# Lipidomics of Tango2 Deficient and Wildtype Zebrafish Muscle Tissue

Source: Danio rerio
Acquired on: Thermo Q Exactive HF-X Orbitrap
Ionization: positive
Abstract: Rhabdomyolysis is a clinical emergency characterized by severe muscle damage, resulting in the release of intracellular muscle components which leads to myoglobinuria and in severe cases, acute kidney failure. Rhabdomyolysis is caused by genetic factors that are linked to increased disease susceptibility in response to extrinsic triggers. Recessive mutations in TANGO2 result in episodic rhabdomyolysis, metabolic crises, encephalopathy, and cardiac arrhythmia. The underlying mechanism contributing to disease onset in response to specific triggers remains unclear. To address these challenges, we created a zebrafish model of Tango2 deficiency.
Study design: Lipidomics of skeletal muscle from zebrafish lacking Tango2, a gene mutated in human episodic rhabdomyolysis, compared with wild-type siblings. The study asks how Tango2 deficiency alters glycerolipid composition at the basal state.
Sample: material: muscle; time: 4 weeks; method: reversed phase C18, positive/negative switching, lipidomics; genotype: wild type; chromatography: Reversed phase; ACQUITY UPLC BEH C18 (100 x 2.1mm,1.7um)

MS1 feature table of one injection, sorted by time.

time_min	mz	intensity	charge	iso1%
9.18	587.504	3.8e6	-	-
9.18	1705.163	3.1e6	-	-
9.18	881.515	2.9e6	-	-
9.20	796.583	5.0e7	1	48
9.20	1625.140	2.4e7	-	-
9.20	1568.067	1.7e7	1	90
9.20	1476.007	8.6e6	1	111
9.20	1679.146	6.7e6	-	-
9.20	760.567	6.2e6	-	-
9.20	737.583	5.9e6	-	-
9.20	762.560	4.7e6	-	-
9.20	1493.040	4.7e6	-	-
9.20	1603.056	4.1e6	-	-
9.22	1574.118	4.7e7	1	82
9.22	723.534	3.1e7	1	59
9.22	1518.054	2.7e7	1	75
9.22	1639.153	1.8e7	-	-
9.22	1630.146	1.2e7	1	130
9.22	746.511	1.1e7	1	53
9.22	437.801	9.1e6	2	53
9.22	1604.133	7.0e6	1	114
9.22	585.489	6.2e6	1	45
9.22	1485.076	5.1e6	-	-
9.22	1205.335	4.8e6	1	76
9.22	1472.073	4.6e6	1	88
9.22	751.509	4.3e6	-	-
9.22	813.580	3.8e6	-	-
9.24	1654.146	5.3e7	1	100
9.24	1598.118	5.2e7	1	97
9.24	1680.160	2.2e7	1	106
9.24	1544.099	1.7e7	1	119
9.24	1644.097	1.6e7	1	95
9.24	786.561	1.1e7	-	-
9.24	726.506	1.0e7	-	-
9.24	496.341	4.9e6	-	-
9.24	1506.057	4.8e6	1	60
9.24	885.551	4.7e6	-	-
9.24	1648.448	4.5e6	-	-
9.24	691.565	4.4e6	-	-
9.24	609.487	4.3e6	-	-
9.26	1510.087	3.9e7	1	94
9.26	689.559	3.6e7	-	-
9.26	625.519	3.4e7	1	50
9.26	1570.125	1.7e7	1	99
9.26	1618.093	1.5e7	1	90
9.26	1498.085	1.5e7	1	97
9.26	1495.119	1.2e7	-	-
9.26	717.526	1.0e7	-	-
9.26	1582.084	9.2e6	1	127
9.26	1469.112	9.2e6	1	89
9.26	1497.081	5.1e6	-	-
9.26	1572.596	5.1e6	-	-
9.26	524.314	4.3e6	-	-
9.26	802.576	2.9e6	-	-
9.29	883.605	5.1e7	1	32
9.29	697.519	3.2e7	1	64
9.29	1624.138	2.1e7	-	-
9.29	1666.150	2.1e7	1	86
9.29	1595.087	1.5e7	-	-
9.29	1626.146	1.4e7	1	41
9.29	1609.109	1.2e7	-	-
9.29	1593.130	6.8e6	-	-
9.29	812.531	3.9e6	-	-
9.31	822.600	1.7e7	-	-
9.31	1692.162	1.5e7	1	118
9.31	844.526	8.2e6	1	66
9.31	1689.168	6.3e6	1	62
9.31	677.560	6.1e6	-	-
9.31	1559.096	5.7e6	-	-
9.33	673.520	3.9e7	1	55
9.33	844.587	2.4e7	1	52
9.33	752.560	2.4e7	1	53
9.33	654.510	9.7e6	-	-
9.33	637.482	8.8e6	-	-
9.33	1521.125	3.2e6	-	-
9.33	425.802	3.0e6	-	-
9.35	692.522	3.6e7	-	-
9.35	1643.149	1.5e7	-	-
9.35	1596.105	1.5e7	-	-
9.37	778.537	3.7e7	1	45
9.37	1606.146	3.3e7	1	90
9.37	1632.162	2.5e7	1	97
9.37	1486.083	1.4e7	1	86
9.37	794.507	1.1e7	1	33
9.37	750.509	1.1e7	-	-
9.37	1570.079	9.7e6	-	-
9.37	1448.067	6.8e6	1	81
9.37	719.466	2.8e6	-	-
9.40	762.560	8.3e6	-	-
9.40	1549.606	6.5e6	1	77
9.40	587.465	2.6e6	-	-
9.42	816.591	3.4e7	1	56
9.42	1524.102	3.1e7	1	78
9.42	1474.086	2.3e7	1	103
9.42	1503.144	1.9e7	1	106
9.42	1477.132	1.7e7	1	99
9.42	776.521	1.4e7	1	53
9.42	1445.109	5.9e6	1	122
9.42	1599.150	5.1e6	-	-
9.42	500.313	4.7e6	-	-
9.42	518.325	3.5e6	-	-
9.42	637.515	3.4e6	-	-
9.44	1500.102	4.2e7	1	97
9.44	690.565	1.5e7	-	-
9.44	1572.139	1.1e7	-	-
9.44	1471.123	7.8e6	1	90
9.44	1562.610	6.2e6	-	-
9.44	745.479	5.4e6	-	-
9.46	1526.116	4.4e7	1	81
9.46	1494.055	1.4e7	1	78
9.46	1690.182	9.4e6	-	-
9.46	635.503	7.0e6	1	54
9.46	1508.084	3.6e6	1	81
9.48	1520.069	4.2e7	1	100
9.48	820.528	1.4e7	1	51
9.48	788.576	1.3e7	-	-
9.48	1622.121	5.8e6	-	-
9.48	773.591	4.6e6	-	-
9.48	665.656	3.2e6	-	-
9.50	840.553	4.6e7	1	52
9.50	740.560	3.1e7	1	48
9.50	1502.020	1.9e7	1	108
9.50	699.537	1.6e7	1	53
9.50	885.620	9.9e6	-	-
9.50	728.560	9.8e6	-	-
9.50	885.549	6.6e6	-	-
9.50	727.513	4.4e6	-	-
9.50	1478.022	4.3e6	-	-
9.50	226.120	3.7e6	-	-
9.52	630.509	4.8e7	1	37
9.52	1682.174	3.4e7	1	94
9.52	335.258	3.3e7	1	21
9.52	778.576	3.1e7	1	51
9.52	595.473	2.1e7	1	36
9.52	1544.068	1.8e7	1	88
9.52	1528.029	1.2e7	-	-
9.52	572.525	1.1e7	1	31
9.52	575.504	1.1e7	1	40
9.52	816.551	9.6e6	-	-
9.52	554.513	7.9e6	-	-
9.52	1533.072	4.9e6	-	-
9.52	339.289	3.1e6	-	-
9.55	1570.084	3.4e7	1	108
9.55	848.616	3.3e7	1	63
9.55	1656.164	2.5e7	1	73
9.55	1695.181	1.1e7	-	-
9.55	450.809	1.1e7	2	78
9.55	842.607	6.0e6	-	-
9.57	862.595	3.1e7	1	62
9.57	876.610	2.7e7	-	-
9.57	772.529	2.6e7	1	52
9.57	1732.194	2.2e7	1	106
9.57	888.612	1.2e7	-	-
9.57	1669.173	8.1e6	-	-
9.57	1610.114	5.3e6	1	114
9.57	667.530	4.0e6	-	-
9.59	719.571	2.5e7	1	42
9.59	1655.183	8.3e6	-	-
9.59	1660.132	4.4e6	1	144
9.59	201.767	4.4e6	-	-
9.61	1624.143	1.4e7	1	74
9.61	1634.114	8.6e6	1	156
9.63	1596.140	3.7e7	1	90
9.63	1592.150	3.6e7	1	48
9.63	1636.629	4.3e6	-	-
9.63	550.329	3.0e6	-	-
9.65	1570.125	2.4e7	1	102
9.65	844.526	1.6e7	1	55
9.65	1672.145	6.7e6	-	-
9.65	1623.616	5.1e6	-	-
9.65	726.506	4.0e6	-	-
9.65	204.855	3.6e6	-	-
9.67	714.507	5.5e7	1	47
9.67	573.488	5.2e7	1	40
9.67	786.564	4.7e7	1	40
9.67	1584.145	1.5e7	1	103
9.67	1611.161	1.1e7	-	-
9.67	1535.115	6.7e6	-	-
9.67	1663.148	6.3e6	-	-
9.69	1626.150	5.2e7	1	85
9.69	854.567	4.9e7	1	48
9.69	1480.039	4.7e7	1	86
9.69	934.632	4.5e7	1	64
9.69	762.505	2.7e7	1	33
9.69	1454.025	2.1e7	1	87
9.69	870.543	1.5e7	1	57
9.69	663.498	1.4e7	1	48
9.69	1690.180	1.4e7	1	97
9.69	1555.145	1.1e7	-	-
9.69	882.599	1.1e7	1	57
9.69	769.477	5.2e6	-	-
9.69	981.281	3.8e6	-	-
9.71	1542.144	3.9e7	1	38
9.71	804.592	3.6e7	1	50
9.71	830.568	2.9e7	1	55
9.71	725.552	2.0e7	1	56
9.71	804.553	2.0e7	-	-
9.71	1510.085	1.6e7	1	114
9.71	680.525	1.5e7	1	53
9.71	1670.179	1.4e7	1	78
